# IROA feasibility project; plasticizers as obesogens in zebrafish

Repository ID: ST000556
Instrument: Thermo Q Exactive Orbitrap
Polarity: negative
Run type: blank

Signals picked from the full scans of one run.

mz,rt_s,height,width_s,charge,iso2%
352.931,311,6.6e3,7,-,-
238.878,311,1.1e4,2,-,-
162.839,311,5.5e3,1,-,-
148.025,311,1.0e4,4,-,-
115.015,311,1.0e4,1,-,-
94.980,311,5.9e3,10,-,-
100.988,312,3.9e4,2,-,-
198.894,312,1.5e4,2,-,-
130.014,312,6.0e3,3,-,-
144.923,313,1.5e4,4,-,-
91.995,313,6.0e3,2,-,-
208.917,313,5.9e3,1,-,-
308.915,313,6.6e3,12,-,-
91.027,313,5.6e3,3,-,-
180.999,314,1.1e4,1,-,-
302.899,314,1.0e4,3,-,-
115.015,314,5.7e3,3,-,-
88.902,314,4.3e4,2,-,-
132.995,314,1.5e4,2,-,-
230.976,314,5.6e3,3,-,-
222.947,314,1.2e4,2,-,-
115.999,314,6.1e3,5,-,-
103.999,314,5.8e3,2,-,-
180.900,314,5.4e3,5,-,-
290.933,314,9.8e3,5,-,-
231.978,314,6.1e3,9,-,-
229.964,315,5.4e3,2,-,-
216.939,315,8.3e3,8,-,-
330.924,315,1.1e4,1,-,-
446.900,315,6.1e3,13,-,-
536.896,315,5.7e3,3,-,-
116.987,315,2.3e4,2,-,-
215.010,316,1.3e4,2,-,-
352.931,316,6.6e3,2,-,-
112.989,316,6.4e3,2,-,-
83.024,316,1.8e4,5,-,-
127.015,316,6.0e3,4,-,-
152.978,316,1.7e4,3,-,-
208.917,316,1.1e4,1,-,-
196.941,316,9.7e3,2,-,-
